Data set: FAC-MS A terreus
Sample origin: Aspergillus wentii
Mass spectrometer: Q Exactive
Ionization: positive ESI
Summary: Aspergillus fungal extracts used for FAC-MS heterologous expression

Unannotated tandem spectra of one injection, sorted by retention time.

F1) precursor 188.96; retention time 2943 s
strong (>30%): 106.9046 147.9306 149.0229
weak (<5%): 188.9571 165.9412

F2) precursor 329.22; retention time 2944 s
strong (>30%): 269.1891
medium (5-30%): 270.1924 199.1112 98.9844
weak (<5%): 91.0545 213.1268 227.1424

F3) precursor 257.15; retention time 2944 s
strong (>30%): 187.0749
medium (5-30%): 188.0782 257.1528 201.0905
weak (<5%): 182.0225 83.0859 239.1421 95.0858 81.0703 109.1013

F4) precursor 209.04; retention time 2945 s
strong (>30%): 84.9600 125.9860
medium (5-30%): 102.9704 209.0438 143.9964 120.9807
weak (<5%): 145.0091 126.9893 85.9633

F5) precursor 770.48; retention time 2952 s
strong (>30%): 299.1997
medium (5-30%): 359.2201 300.2031 395.2396 281.1892
weak (<5%): 184.0730 399.2133 393.2599 360.2231 394.2638

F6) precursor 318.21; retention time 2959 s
strong (>30%): 215.1061
medium (5-30%): 216.1094 285.1840 229.1217 286.1874 83.0859 69.0704
weak (<5%): 95.0858 97.1014 173.0593 81.0703 109.1012 243.1373 205.1217 67.0548 187.0749 121.1011 57.0706 147.0800 133.1009 245.2257

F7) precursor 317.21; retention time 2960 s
strong (>30%): 215.1061
medium (5-30%): 285.1841 216.1094 229.1217
weak (<5%): 83.0859 69.0705 173.0594 95.0858 286.1874 97.1014 243.1375 81.0703 109.1013 205.1219 187.0749 147.0801 257.1893

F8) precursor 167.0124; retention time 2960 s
strong (>30%): 84.9601 102.9705
medium (5-30%): 125.9862 124.0869 111.0206 120.9808 102.0221
weak (<5%): 107.0857 102.9895 93.9844 149.0231 143.9965 84.0118 121.1012 149.0959 149.1322 109.0648

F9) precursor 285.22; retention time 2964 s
strong (>30%): 215.1060
medium (5-30%): 216.1093 229.1216 173.0592
weak (<5%): 197.0956 243.1374 187.0748 257.1892 147.0799 267.1736 205.1216 200.0826 285.2192

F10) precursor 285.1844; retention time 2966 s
strong (>30%): 215.1062
medium (5-30%): 285.1842 216.1094 229.1217 173.0594
weak (<5%): 197.0958 267.1736 243.1374 187.0750 205.1219 257.1893 267.2100 159.1165 200.0827 147.0800

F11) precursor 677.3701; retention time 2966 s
strong (>30%): 184.0728 677.3696
medium (5-30%): 515.3176 399.2133 86.0968 516.3212
weak (<5%): 95.0856 185.0761

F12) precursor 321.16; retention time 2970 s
strong (>30%): 243.1737 173.0957
medium (5-30%): 244.1770 215.1425 303.1500 233.0721
weak (<5%): 174.0990 187.1113 243.2088 267.1736 285.2203 119.0854 105.0700

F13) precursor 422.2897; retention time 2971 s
strong (>30%): 299.1996
medium (5-30%): 300.2030 180.0650 281.1893
weak (<5%): 81.0704 121.1010 109.1012 95.0857 118.0651 107.0856 93.0700 119.0854 135.0801 359.2215 173.0957 227.0827 135.1165 105.0699 69.0704 145.1008 133.1008 282.1925 123.1167 159.1163 243.1733 147.1164

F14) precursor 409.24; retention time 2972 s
strong (>30%): 81.0703 91.0545 133.0645 93.0701 269.1893 211.1478 95.0858 105.0700 69.0704 197.1321 107.0492 171.1163 183.1166 223.1474 173.1321 107.0856 169.1008 119.0855 209.1321 267.1732 159.1165 133.1007 121.1010 227.0827 79.0546 391.2250 135.0802 185.1320 241.1582 327.0762 225.1630 249.1632 157.1009 199.1112 195.1166 145.1008

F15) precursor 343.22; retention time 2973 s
strong (>30%): 311.0542
medium (5-30%): 343.2231 312.0576 81.0703
weak (<5%): 95.0858 240.2316 327.0766 109.1013 163.0750 241.1580

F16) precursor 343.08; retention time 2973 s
strong (>30%): 311.0541
medium (5-30%): 312.0574 81.0703
weak (<5%): 95.0858 240.2316 327.0771 163.0749 241.1580 109.1013

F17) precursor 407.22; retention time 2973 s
strong (>30%): 107.0493 225.1635 227.1787 81.0704 135.0802 95.0858 171.1165 223.1477 131.0489 183.1165 361.2153 69.0704 79.0547 91.0545 375.0860 93.0703 157.1008 119.0854 121.1010 227.0827 133.0647 105.0700 107.0857 173.0958 153.0906 133.1009 211.1476 159.1165 197.1322 241.1586 67.0549 239.1795 137.0593 209.1321 185.1321 187.1113

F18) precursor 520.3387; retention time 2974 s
strong (>30%): 184.0728 104.1071
medium (5-30%): 86.0968
weak (<5%): 124.9997 185.0762 60.0814 502.3283 105.1104

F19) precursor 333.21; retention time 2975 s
strong (>30%): 149.0592 268.1811 253.1577
medium (5-30%): 150.0625 317.1271 269.1845 285.1011 215.1059 105.0335 302.1037 254.1611
weak (<5%): 286.1090 284.1759 209.0702 209.0438 315.1114 269.1530 267.1734

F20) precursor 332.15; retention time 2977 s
strong (>30%): 149.0594
medium (5-30%): 268.1814 253.1580 150.0626 105.0336
weak (<5%): 215.1062

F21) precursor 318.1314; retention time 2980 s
strong (>30%): 215.1062 285.1015 318.1308 286.1065
medium (5-30%): 302.1040 216.1095 209.0704 285.1841 290.1166 274.1093 303.1074 116.0706 315.1117 134.0598 287.1127 229.1216 271.0856 300.1012 255.1737 301.0944 291.1200 316.1156 210.0739 301.1791 150.0627 241.1581 275.1125 149.0594 184.0754 205.1217 273.1016 286.1875 273.1842
weak (<5%): 95.0858 243.1376 173.0594

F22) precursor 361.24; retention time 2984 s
strong (>30%): 283.2052 301.2163 227.1427 199.1478 213.1270 189.1271 255.2103 241.1946 95.0859 300.2033 209.1322
medium (5-30%): 185.0959 161.1322 265.1946 91.0546 171.1166 187.1115 81.0704 185.1322 159.1167 109.1014 173.1322 268.2993 241.1583 199.1115 119.0856 284.2086 121.1012 107.0858 105.0701 93.0703 163.1115 133.1011 157.1010 171.0801 175.1115

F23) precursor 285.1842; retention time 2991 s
strong (>30%): 215.1061 285.1841
medium (5-30%): 229.1217 216.1094 267.1737 257.1893 243.1375 95.0858 217.1219 173.0593
weak (<5%): 267.2104 225.1632 163.0748 187.0748 225.1268 197.0956 257.0801 147.0800 109.1013 243.1740 181.0855 187.1114 81.0703 197.1320 205.1216 107.0856 211.1477 169.1009 183.1163 159.1164 171.1165 137.0959 239.1789 157.1009 228.1458 145.1009

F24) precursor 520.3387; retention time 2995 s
strong (>30%): 184.0729 104.1072
medium (5-30%): 86.0968
weak (<5%): 185.0763 124.9997 502.3278 60.0815 105.1105

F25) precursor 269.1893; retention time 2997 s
strong (>30%): 269.1892 199.1113
medium (5-30%): 213.1269 227.1425 157.0645 228.2317
weak (<5%): 171.0800 200.1146 215.1427 241.1582 185.0957 83.0860 81.0704 95.0858 214.1308 228.1463 253.1580 189.1269 145.0644 109.1013 108.0445 121.1012 69.0705 93.0702 254.1649 107.0856 123.1167 158.0677

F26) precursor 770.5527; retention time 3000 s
strong (>30%): 313.2726
medium (5-30%): 184.0728 314.2758 62.0607 155.0100 282.2783
weak (<5%): 433.2321 95.0858 81.0703 393.2383 355.2139

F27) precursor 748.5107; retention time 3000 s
strong (>30%): 313.2727
medium (5-30%): 314.2762 184.0730 62.0607 155.0100
weak (<5%): 282.2781 81.0703 95.0858 393.2387 109.1012

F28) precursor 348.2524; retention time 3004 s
strong (>30%): 285.1843
medium (5-30%): 286.1877 242.1660 267.1738 227.1426
weak (<5%): 163.0751 249.1636 181.0856 225.1634 243.1715 95.0858 287.0910 272.0671 268.1775 107.0856 109.1013 241.1579 299.0540 81.0704 229.1215 149.0957 161.0956 223.1477 225.1270

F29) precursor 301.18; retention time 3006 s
strong (>30%): 242.1658
medium (5-30%): 227.1424 283.0593 253.1580 268.1815 269.0437 283.2049 241.1581 95.0858 255.2101
weak (<5%): 149.0957 185.1321 121.1011 109.1012 283.1687 81.0703 241.1945 123.1167 215.1062 145.1009 131.0853 284.0628 199.1477 269.1848 213.1268 159.1164 265.1944 133.1009 93.0702 301.1795 209.1320 107.0857 254.1613 171.1165

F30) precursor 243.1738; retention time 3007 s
strong (>30%): 173.0957 243.1737
medium (5-30%): 174.0990 187.1113
weak (<5%): 201.1270 227.1424 159.0800
